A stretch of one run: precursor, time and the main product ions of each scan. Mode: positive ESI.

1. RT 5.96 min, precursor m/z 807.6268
86.097  28 / 125.000  69 / 184.073  1000
184.857  53 / 184.962  44 / 185.075  290
568.338  24 / 569.346  29 / 624.504  21
805.003  182

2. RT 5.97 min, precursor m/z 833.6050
184.073  86 / 341.306  146 / 627.538  1000
812.549  335 / 833.593  449

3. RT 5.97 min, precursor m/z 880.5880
184.073  278 / 185.077  31 / 341.304  46
627.537  782 / 695.504  104 / 812.544  306
822.607  39 / 833.593  1000 / 880.585  547

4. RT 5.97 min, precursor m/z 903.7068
184.074  240 / 341.306  30 / 627.536  623
695.502  199 / 812.550  303 / 822.612  44
833.589  1000 / 880.509  105 / 880.581  954

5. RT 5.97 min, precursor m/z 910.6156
184.074  103 / 341.306  35 / 627.534  536
695.508  203 / 725.548  434 / 769.492  25
812.545  222 / 822.601  49 / 828.547  129
833.588  829 / 854.563  27 / 880.584  1000
903.609  38

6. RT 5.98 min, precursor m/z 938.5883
184.073  56 / 627.539  228 / 695.502  78
725.549  478 / 753.583  949 / 769.474  28
807.571  130 / 812.547  114 / 822.595  29
828.557  143 / 833.587  472 / 880.577  591
910.569  799 / 938.594  1000

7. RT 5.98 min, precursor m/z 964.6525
184.074  90 / 627.533  83 / 725.552  150
753.580  1000 / 807.585  120 / 812.544  33
828.554  42 / 833.592  149 / 880.509  33
880.585  172 / 906.603  648 / 910.576  260
938.593  886 / 964.648  158

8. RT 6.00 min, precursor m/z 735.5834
184.073  1000 / 185.076  338 / 186.077  294
187.080  45 / 369.351  826 / 404.388  32
603.533  563

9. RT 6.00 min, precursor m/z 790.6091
184.072  197 / 185.077  22 / 369.350  131
404.390  53 / 571.468  70 / 603.534  89
604.544  26 / 605.542  98 / 649.512  182
695.463  110 / 732.554  617 / 735.564  1000
754.535  674

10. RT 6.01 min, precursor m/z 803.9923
184.073  223 / 369.352  117 / 404.387  37
565.512  27 / 571.470  70 / 603.535  85
604.540  38 / 605.547  189 / 649.519  267
695.474  81 / 732.553  1000 / 735.563  875
754.539  596 / 790.568  493

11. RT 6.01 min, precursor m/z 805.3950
184.074  358 / 369.351  84 / 404.397  28
571.466  41 / 603.538  41 / 605.539  189
649.520  208 / 695.473  57 / 732.548  1000
735.561  776 / 754.540  482 / 790.546  362
790.595  105 / 790.653  32

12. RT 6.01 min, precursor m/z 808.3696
86.097  24 / 125.000  60 / 184.073  1000
185.076  435 / 186.077  218 / 732.558  46
735.568  38 / 754.540  28 / 790.548  34
806.004  129 / 806.577  67

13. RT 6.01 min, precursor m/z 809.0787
125.000  36 / 184.073  1000 / 185.076  278
186.078  122 / 805.996  25

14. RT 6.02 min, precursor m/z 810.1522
184.074  523 / 185.076  177 / 186.078  105
808.579  1000

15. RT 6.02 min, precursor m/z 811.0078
124.999  23 / 184.073  510 / 185.076  224
186.077  202 / 187.080  41 / 625.517  31
808.578  1000

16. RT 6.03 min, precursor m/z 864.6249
184.073  104 / 385.274  21 / 645.485  136
723.534  651 / 769.482  122 / 806.569  1000
828.552  475

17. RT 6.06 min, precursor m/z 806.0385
86.098  25 / 125.000  64 / 184.073  1000
184.856  33 / 184.962  44 / 185.168  30
496.341  47 / 550.328  26 / 623.503  22
804.002  148

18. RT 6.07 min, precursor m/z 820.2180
184.074  442 / 338.306  31 / 385.273  164
806.573  1000

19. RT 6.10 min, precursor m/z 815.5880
628.541  26 / 629.547  93 / 630.553  239
673.521  280 / 674.524  1000 / 806.572  26
807.578  23

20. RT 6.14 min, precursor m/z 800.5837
125.000  49 / 184.074  1000 / 478.333  27
496.343  41 / 526.325  20 / 782.571  902
800.583  161

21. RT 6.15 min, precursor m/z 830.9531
184.074  469 / 599.510  21 / 782.571  1000
800.582  671

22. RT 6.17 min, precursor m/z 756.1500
184.072  186 / 364.263  74 / 383.260  154
385.280  24 / 549.487  385 / 605.492  40
623.499  25 / 690.539  1000 / 746.518  457

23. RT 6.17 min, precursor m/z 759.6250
86.097  24 / 125.000  54 / 184.073  1000
184.962  43 / 185.076  334 / 497.345  24
549.492  29 / 690.545  65 / 746.543  32
756.562  22 / 757.156  140

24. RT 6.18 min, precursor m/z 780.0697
385.274  169 / 388.260  79 / 623.506  1000
631.511  51 / 651.538  71 / 772.531  312

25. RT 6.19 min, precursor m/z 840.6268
184.073  82 / 655.557  40 / 699.534  1000
782.570  404 / 808.586  302

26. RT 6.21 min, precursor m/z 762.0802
125.000  26 / 184.073  1000 / 185.076  259
186.078  249 / 187.079  26 / 577.517  70

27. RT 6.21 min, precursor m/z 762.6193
184.073  1000 / 185.076  210 / 186.077  213
187.081  42 / 577.520  176 / 623.504  53

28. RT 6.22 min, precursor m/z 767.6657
623.505  20 / 624.510  257 / 625.512  208
626.514  1000 / 762.595  102

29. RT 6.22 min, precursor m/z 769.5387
600.511  31 / 624.509  231 / 625.509  194
626.516  1000 / 627.518  23 / 628.523  72
767.535  521 / 769.544  197

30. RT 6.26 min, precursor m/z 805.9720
184.073  983 / 313.274  174 / 599.505  1000
623.502  30 / 740.517  325 / 747.497  29
747.572  51 / 803.999  40

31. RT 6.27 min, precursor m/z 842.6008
184.073  77 / 699.535  67 / 700.539  123
701.542  1000 / 784.586  568 / 806.572  140

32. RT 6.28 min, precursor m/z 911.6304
184.072  128 / 185.076  29 / 699.535  51
700.541  89 / 701.541  805 / 726.556  175
784.583  471 / 842.563  711 / 911.623  1000

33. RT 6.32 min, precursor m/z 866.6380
184.073  89 / 725.552  1000 / 808.588  536
858.606  236

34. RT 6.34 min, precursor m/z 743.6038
184.073  337 / 185.077  40 / 575.502  148
576.507  22 / 577.510  189 / 600.510  32
601.509  31 / 602.516  157 / 716.550  207
718.578  1000

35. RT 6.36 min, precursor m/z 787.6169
184.073  1000 / 185.076  238 / 186.078  161
784.588  804 / 785.088  39

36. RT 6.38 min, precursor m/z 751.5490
124.999  42 / 184.073  1000 / 579.537  502
610.529  23 / 713.604  37 / 731.611  206
751.554  67

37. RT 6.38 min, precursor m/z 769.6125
184.073  34 / 579.537  302 / 580.539  1000
626.525  38 / 627.529  30 / 628.530  159
731.609  36 / 751.546  32 / 752.556  113

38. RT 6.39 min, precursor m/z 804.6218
184.073  178 / 185.076  20 / 579.531  38
580.538  229 / 628.529  34 / 746.571  130
769.558  72 / 773.591  1000

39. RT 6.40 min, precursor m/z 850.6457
184.073  174 / 792.593  147 / 820.589  1000

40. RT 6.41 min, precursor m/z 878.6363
184.072  185 / 626.524  57 / 665.554  53
735.569  21 / 792.590  412 / 820.587  1000
850.596  205

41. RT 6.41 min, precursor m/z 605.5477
75.002  20 / 117.011  378 / 135.111  30
163.148  58 / 291.120  67 / 347.168  116
403.255  33 / 427.272  37 / 428.271  59
441.285  22 / 575.306  940 / 605.552  1000

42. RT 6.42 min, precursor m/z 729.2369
347.182  35 / 575.306  420 / 605.318  1000
605.553  310

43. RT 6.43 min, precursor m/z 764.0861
184.073  53 / 478.331  60 / 570.523  217
579.534  158 / 600.507  36 / 623.505  265
694.512  338 / 734.573  206 / 753.591  1000

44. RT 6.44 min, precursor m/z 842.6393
657.574  79 / 675.537  1000 / 701.552  71
734.570  23 / 792.598  38 / 816.559  547

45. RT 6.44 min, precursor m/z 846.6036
184.072  70 / 655.566  29 / 656.568  31
657.571  289 / 675.539  1000 / 701.554  242
734.579  34 / 792.598  23 / 816.554  584
842.570  336 / 846.596  301

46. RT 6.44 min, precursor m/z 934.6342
184.073  182 / 655.564  7 / 656.566  9
657.569  68 / 675.537  246 / 701.552  48
734.579  10 / 784.584  6 / 792.590  7
816.557  165 / 842.578  95 / 846.604  120
934.635  1000

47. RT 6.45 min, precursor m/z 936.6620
184.074  177 / 657.580  29 / 675.536  116
701.551  31 / 816.559  90 / 842.582  50
846.611  67 / 934.636  1000

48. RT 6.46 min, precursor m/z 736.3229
124.999  43 / 184.073  1000 / 185.075  402
186.077  199 / 733.615  62 / 734.232  65

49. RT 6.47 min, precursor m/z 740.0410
125.000  30 / 184.074  679 / 185.077  257
186.078  121 / 735.575  24 / 736.581  1000

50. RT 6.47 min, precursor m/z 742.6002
184.074  432 / 601.521  1000 / 627.538  23
734.572  52 / 736.578  202

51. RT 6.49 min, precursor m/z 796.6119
184.073  141 / 551.504  67 / 573.482  145
579.536  44 / 580.539  341 / 697.478  225
756.554  1000 / 779.568  58

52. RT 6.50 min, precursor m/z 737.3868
125.000  21 / 184.073  1000 / 185.076  376
186.078  270 / 187.081  42 / 731.607  23
732.615  681 / 735.226  44

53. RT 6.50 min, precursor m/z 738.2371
124.999  21 / 184.074  1000 / 185.077  437
186.078  367 / 187.081  70 / 732.617  38
736.583  54

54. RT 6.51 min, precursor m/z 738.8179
184.074  1000 / 185.076  498 / 186.078  533
187.081  150 / 736.234  65

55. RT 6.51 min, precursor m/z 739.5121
184.073  1000 / 185.077  522 / 186.078  625
187.081  183 / 188.083  45 / 737.581  533

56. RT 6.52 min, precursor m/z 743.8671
184.073  418 / 185.076  72 / 186.077  45
601.522  29 / 602.523  493 / 734.571  216
735.573  238 / 736.578  62 / 737.578  64
738.582  1000 / 739.586  670

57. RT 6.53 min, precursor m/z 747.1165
184.074  301 / 185.078  39 / 573.489  57
602.521  199 / 604.536  95 / 697.484  100
727.594  33 / 734.571  734 / 735.575  173
736.587  38 / 738.584  167 / 739.591  113
743.571  375 / 745.590  1000

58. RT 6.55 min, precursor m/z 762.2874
125.000  42 / 184.073  1000 / 185.076  319
186.077  138 / 760.164  57 / 760.589  58

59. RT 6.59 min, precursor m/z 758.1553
184.074  1000 / 185.075  33 / 609.525  338
750.540  247

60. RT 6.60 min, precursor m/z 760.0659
86.098  32 / 125.000  72 / 184.073  1000
184.857  59 / 184.962  46 / 185.065  40
185.168  42 / 478.331  22 / 496.340  52
504.345  26 / 522.358  22 / 577.520  26
757.628  64 / 758.167  146

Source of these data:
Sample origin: Mus musculus
Sample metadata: time: 1 year old; material: retinal tissue; genotype: Abca1/Abcg1 double knockout, rod specific
Project: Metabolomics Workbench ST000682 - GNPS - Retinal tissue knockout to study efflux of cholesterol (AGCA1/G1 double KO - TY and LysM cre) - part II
